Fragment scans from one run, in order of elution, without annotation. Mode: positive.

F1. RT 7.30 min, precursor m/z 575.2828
peak(71.0858, 2.0)
peak(73.0295, 0.6)
peak(85.1000, 2.5)
peak(89.0610, 1.7)
peak(133.0858, 6.1)
peak(177.1094, 3.6)
peak(235.1201, 1.0)
peak(265.1670, 3.3)
peak(267.1732, 2.1)
peak(301.2658, 1.5)
peak(302.9998, 2.0)
peak(314.7510, 5.5)
peak(371.2263, 0.8)
peak(397.2225, 1.2)
peak(450.3190, 0.5)
peak(455.3327, 2.0)
peak(537.1241, 2.4)
peak(573.3033, 1.8)
peak(575.2839, 100.0)

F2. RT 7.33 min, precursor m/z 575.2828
peak(73.0266, 38.8)
peak(87.0437, 51.4)
peak(142.9379, 100.0)
peak(144.9405, 24.4)
peak(193.0428, 25.4)
peak(195.0610, 29.5)
peak(239.0883, 33.3)
peak(243.1194, 39.8)
peak(257.1313, 16.4)
peak(265.0999, 79.4)
peak(277.2003, 17.8)
peak(285.1246, 18.1)
peak(287.1464, 25.7)
peak(291.1674, 18.0)
peak(367.1312, 18.4)
peak(383.2821, 24.2)
peak(427.3012, 16.7)
peak(451.3005, 28.5)
peak(455.3359, 92.8)
peak(456.3307, 16.4)
peak(472.3264, 22.7)
peak(495.3195, 17.5)

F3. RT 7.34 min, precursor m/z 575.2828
peak(87.0501, 0.7)
peak(133.0873, 1.2)
peak(199.1255, 0.9)
peak(213.2248, 0.8)
peak(221.1360, 1.6)
peak(319.2210, 2.4)
peak(455.3273, 0.9)
peak(467.2063, 0.8)
peak(496.3401, 0.8)
peak(558.2730, 0.6)
peak(561.3026, 1.0)
peak(575.2828, 100.0)

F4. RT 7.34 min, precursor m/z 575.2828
peak(107.0069, 1.2)
peak(142.9376, 4.7)
peak(177.1101, 2.0)
peak(184.0726, 2.2)
peak(195.0611, 1.0)
peak(203.0753, 4.3)
peak(228.9760, 2.0)
peak(237.0704, 2.3)
peak(265.1030, 2.0)
peak(285.1284, 1.6)
peak(309.1273, 1.5)
peak(363.2489, 2.5)
peak(411.3035, 1.4)
peak(452.3001, 1.2)
peak(455.1774, 2.5)
peak(455.3351, 19.8)
peak(456.3272, 1.1)
peak(471.3333, 1.4)
peak(472.3287, 1.6)
peak(495.3271, 6.0)
peak(555.0877, 0.9)
peak(575.2826, 100.0)

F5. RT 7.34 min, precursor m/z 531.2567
peak(69.0684, 2.3)
peak(73.0270, 2.5)
peak(89.0595, 12.2)
peak(107.0067, 3.4)
peak(133.0844, 10.1)
peak(133.9912, 7.3)
peak(142.9378, 38.1)
peak(156.1372, 5.7)
peak(237.0685, 2.2)
peak(239.0927, 4.7)
peak(243.9537, 2.8)
peak(363.0704, 2.3)
peak(363.2468, 3.7)
peak(411.3076, 21.2)
peak(412.3114, 11.5)
peak(427.2945, 2.4)
peak(451.2956, 10.2)
peak(452.3007, 4.2)
peak(531.2555, 100.0)

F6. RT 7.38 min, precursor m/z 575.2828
peak(89.0583, 5.4)
peak(103.0397, 1.7)
peak(123.1185, 1.5)
peak(133.0871, 4.9)
peak(144.9336, 2.5)
peak(164.9195, 4.2)
peak(177.1121, 1.6)
peak(217.0061, 1.2)
peak(221.0767, 2.2)
peak(239.0460, 1.2)
peak(250.1656, 1.4)
peak(411.3010, 1.3)
peak(455.1771, 1.2)
peak(455.3333, 26.8)
peak(456.3349, 9.4)
peak(457.3385, 3.0)
peak(471.3251, 3.0)
peak(495.3217, 5.1)
peak(496.3253, 1.9)
peak(540.2944, 2.4)
peak(575.2828, 100.0)

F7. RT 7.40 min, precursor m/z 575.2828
peak(73.0299, 2.7)
peak(89.0588, 9.3)
peak(103.0378, 8.3)
peak(143.9437, 1.6)
peak(265.1040, 1.7)
peak(368.2926, 1.3)
peak(455.1848, 2.1)
peak(455.3335, 28.9)
peak(456.3359, 5.9)
peak(471.3319, 2.0)
peak(495.1668, 2.2)
peak(495.3293, 5.6)
peak(496.3293, 3.4)
peak(569.3091, 2.6)
peak(575.2819, 100.0)

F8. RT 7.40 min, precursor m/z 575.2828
peak(85.1010, 15.1)
peak(92.0577, 12.1)
peak(107.0078, 13.6)
peak(111.0380, 30.9)
peak(142.9376, 100.0)
peak(144.9326, 24.1)
peak(151.0317, 28.6)
peak(153.0379, 22.7)
peak(164.9190, 35.6)
peak(168.9623, 10.2)
peak(239.0871, 28.1)
peak(275.0478, 25.0)
peak(352.9381, 10.0)
peak(407.0969, 25.0)
peak(455.1769, 4.1)
peak(455.3329, 26.0)
peak(456.3340, 11.2)
peak(457.1018, 5.6)
peak(471.3016, 13.2)
peak(471.3250, 16.9)
peak(495.3202, 7.2)
peak(509.1450, 12.6)

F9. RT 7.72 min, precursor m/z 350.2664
peak(56.9643, 40.5)
peak(81.0675, 36.5)
peak(84.9603, 53.3)
peak(88.0381, 15.9)
peak(103.0563, 100.0)
peak(109.0641, 27.7)
peak(117.0683, 9.8)
peak(121.1034, 74.0)
peak(124.0768, 57.9)
peak(172.1190, 56.7)
peak(209.1305, 18.2)
peak(222.0512, 18.0)

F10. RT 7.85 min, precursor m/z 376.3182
peak(57.0682, 20.5)
peak(89.0587, 27.7)
peak(90.0898, 11.0)
peak(199.0616, 7.5)
peak(231.1369, 20.9)
peak(247.9078, 33.8)
peak(257.1500, 13.7)
peak(282.1104, 14.6)
peak(325.1733, 3.3)
peak(336.2245, 22.9)
peak(376.3194, 100.0)

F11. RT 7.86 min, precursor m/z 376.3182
peak(109.1028, 6.8)
peak(147.1156, 8.4)
peak(245.1664, 9.7)
peak(285.9241, 1.7)
peak(376.3170, 100.0)

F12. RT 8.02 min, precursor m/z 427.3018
peak(84.9102, 4.3)
peak(227.1293, 7.1)
peak(239.1209, 5.6)
peak(239.1511, 0.6)
peak(291.7997, 3.9)
peak(324.3260, 13.0)
peak(353.0951, 5.4)
peak(355.2335, 4.0)
peak(390.9656, 2.0)
peak(420.3285, 6.0)
peak(427.3007, 100.0)

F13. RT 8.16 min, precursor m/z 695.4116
peak(89.0586, 13.5)
peak(133.0874, 5.7)
peak(177.1104, 12.1)
peak(242.2662, 4.6)
peak(249.1321, 5.5)
peak(341.0214, 2.2)
peak(357.1349, 1.1)
peak(510.4049, 3.4)
peak(578.5582, 2.3)
peak(612.9564, 3.0)
peak(679.4244, 0.8)
peak(680.4191, 1.1)
peak(695.4116, 100.0)

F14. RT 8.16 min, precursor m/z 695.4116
peak(56.0587, 13.0)
peak(87.0436, 32.3)
peak(97.0241, 12.5)
peak(165.0570, 16.6)
peak(179.1039, 6.3)
peak(295.1368, 22.2)
peak(301.1801, 31.0)
peak(357.1943, 5.6)
peak(369.2063, 30.1)
peak(371.2210, 40.3)
peak(382.7585, 29.3)
peak(414.2872, 9.3)
peak(443.2387, 100.0)
peak(695.4052, 9.4)

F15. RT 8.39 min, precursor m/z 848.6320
peak(133.0833, 25.0)
peak(184.0707, 100.0)
peak(221.1327, 40.7)
peak(329.2968, 8.2)
peak(603.8874, 4.4)
peak(604.5110, 8.7)
peak(734.3123, 17.2)
peak(781.5874, 4.9)
peak(782.6276, 6.9)
peak(783.8430, 4.4)
peak(789.5250, 13.5)
peak(792.5357, 17.9)
peak(831.5923, 10.4)
peak(843.9029, 10.0)
peak(848.6279, 91.0)

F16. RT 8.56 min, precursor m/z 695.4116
peak(169.1926, 13.2)
peak(286.0465, 8.6)
peak(298.2253, 6.0)
peak(639.2852, 16.2)
peak(645.5883, 4.0)
peak(662.5383, 4.0)
peak(679.4042, 24.2)
peak(679.4479, 4.7)
peak(680.3127, 6.6)
peak(680.4105, 1.9)
peak(681.4310, 8.4)
peak(695.4113, 100.0)

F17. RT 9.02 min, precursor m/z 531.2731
peak(119.0849, 100.0)
peak(120.0884, 11.1)
peak(133.0643, 10.2)
peak(243.1011, 4.0)
peak(531.2708, 6.1)

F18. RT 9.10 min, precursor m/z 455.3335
peak(86.0964, 100.0)
peak(135.0748, 43.4)
peak(160.9929, 88.6)
peak(165.1289, 26.1)
peak(246.1477, 29.8)
peak(455.3291, 52.0)

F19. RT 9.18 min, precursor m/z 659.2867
peak(57.0702, 100.0)
peak(86.0961, 50.3)
peak(254.8402, 75.7)
peak(271.2790, 91.9)
peak(325.0483, 39.3)
peak(329.1594, 85.2)
peak(352.1938, 53.2)
peak(361.1520, 35.5)

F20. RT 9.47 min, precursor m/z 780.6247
peak(86.0969, 9.0)
peak(139.1116, 5.6)
peak(168.0773, 100.0)
peak(184.0720, 10.7)
peak(302.2013, 5.1)
peak(597.5263, 4.8)
peak(608.3802, 4.3)
peak(685.5800, 4.9)
peak(774.4814, 6.1)
peak(780.6250, 77.8)

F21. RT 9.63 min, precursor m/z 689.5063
peak(184.0723, 11.3)
peak(311.2951, 8.6)
peak(312.2083, 2.6)
peak(347.2356, 3.3)
peak(403.2854, 4.3)
peak(420.8314, 1.9)
peak(548.3624, 1.4)
peak(579.3765, 1.6)
peak(593.3536, 3.5)
peak(609.3829, 10.8)
peak(611.3315, 2.4)
peak(673.5137, 0.9)
peak(689.5054, 100.0)

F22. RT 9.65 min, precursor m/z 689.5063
peak(98.9856, 2.9)
peak(227.1293, 4.9)
peak(378.2708, 2.5)
peak(403.2863, 8.5)
peak(549.5172, 2.6)
peak(552.5449, 2.7)
peak(595.3865, 0.6)
peak(634.5004, 9.2)
peak(639.3051, 7.1)
peak(645.4177, 1.3)
peak(666.4614, 3.6)
peak(669.9390, 3.7)
peak(689.5047, 100.0)

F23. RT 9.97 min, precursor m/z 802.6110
peak(86.0965, 13.5)
peak(104.1061, 4.2)
peak(125.0000, 10.1)
peak(184.0730, 100.0)
peak(185.0770, 6.8)
peak(429.2721, 5.1)

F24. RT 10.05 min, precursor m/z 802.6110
peak(168.0795, 4.4)
peak(184.0730, 86.3)
peak(185.0737, 10.2)
peak(429.2723, 14.3)
peak(643.8191, 6.7)
peak(652.4008, 3.9)
peak(742.5666, 4.8)
peak(802.6100, 100.0)

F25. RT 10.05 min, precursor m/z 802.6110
peak(86.0957, 6.1)
peak(184.0729, 100.0)
peak(185.0751, 7.2)
peak(429.2721, 37.0)
peak(430.2750, 10.6)
peak(802.6080, 6.1)

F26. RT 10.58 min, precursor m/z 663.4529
peak(57.0702, 24.5)
peak(58.0722, 4.4)
peak(73.0283, 8.1)
peak(89.0606, 6.1)
peak(212.0790, 5.9)
peak(284.2684, 4.3)
peak(383.1408, 17.2)
peak(384.1432, 7.2)
peak(439.2019, 53.5)
peak(440.2059, 10.5)
peak(495.2660, 100.0)
peak(496.2680, 27.1)
peak(497.2718, 9.8)
peak(551.3291, 10.8)
peak(552.3266, 10.7)
peak(621.3045, 4.0)

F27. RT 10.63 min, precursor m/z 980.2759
peak(161.0951, 16.8)
peak(221.0849, 19.7)
peak(222.0849, 19.1)
peak(281.0491, 59.9)
peak(282.0480, 17.8)
peak(283.0448, 12.8)
peak(295.1017, 22.5)
peak(297.1033, 11.1)
peak(355.0698, 81.4)
peak(356.0672, 19.6)
peak(415.0397, 23.7)
peak(417.0323, 10.4)
peak(429.0894, 79.2)
peak(430.0860, 36.4)
peak(431.0831, 22.0)
peak(503.1075, 84.5)
peak(504.1042, 33.2)
peak(505.1072, 20.2)
peak(506.1028, 15.0)
peak(965.2364, 13.1)
peak(967.2385, 11.2)
peak(980.2778, 100.0)

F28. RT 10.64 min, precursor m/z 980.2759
peak(73.0472, 96.0)
peak(74.0459, 14.7)
peak(147.0652, 45.5)
peak(148.0637, 15.5)
peak(149.0626, 9.6)
peak(207.0323, 41.8)
peak(208.0331, 12.8)
peak(221.0830, 74.3)
peak(222.0855, 27.5)
peak(266.9980, 26.2)
peak(281.0501, 100.0)
peak(282.0471, 19.1)
peak(283.0471, 6.4)
peak(326.9645, 13.8)
peak(328.9594, 7.4)
peak(341.0179, 65.3)
peak(342.0188, 24.5)
peak(343.0128, 12.6)
peak(355.0723, 11.5)
peak(356.0730, 6.6)
peak(400.9810, 8.8)
peak(460.9517, 12.6)

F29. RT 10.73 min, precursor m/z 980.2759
peak(221.0818, 53.6)
peak(281.0507, 77.7)
peak(282.0475, 24.8)
peak(283.0493, 21.8)
peak(283.2567, 16.6)
peak(295.1041, 27.4)
peak(296.1067, 9.0)
peak(343.0078, 11.0)
peak(355.0705, 86.0)
peak(357.0643, 15.2)
peak(429.0893, 61.9)
peak(430.0889, 29.8)
peak(431.0837, 18.5)
peak(503.1048, 65.3)
peak(504.1063, 52.2)
peak(505.1073, 22.6)
peak(506.0800, 8.4)
peak(608.2001, 8.8)
peak(625.3444, 19.8)
peak(728.1635, 10.3)
peak(871.6538, 9.1)
peak(980.2739, 100.0)

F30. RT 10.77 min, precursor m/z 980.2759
peak(221.0837, 33.2)
peak(281.0497, 59.3)
peak(282.0506, 24.1)
peak(283.0473, 8.1)
peak(295.1048, 14.8)
peak(341.0161, 15.2)
peak(355.0684, 33.1)
peak(356.0713, 22.5)
peak(357.0670, 14.1)
peak(371.1179, 10.1)
peak(429.0879, 100.0)
peak(430.0901, 23.1)
peak(431.0797, 18.2)
peak(490.0511, 10.9)
peak(503.1070, 88.0)
peak(504.1088, 40.0)
peak(505.1059, 34.9)
peak(861.1595, 8.7)
peak(948.2125, 11.0)
peak(964.2506, 6.9)
peak(967.2495, 10.1)
peak(980.2764, 95.0)

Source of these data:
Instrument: 6545 Q-TOF LC/MS
Run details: method: methanol blank; run type: blank
Dataset: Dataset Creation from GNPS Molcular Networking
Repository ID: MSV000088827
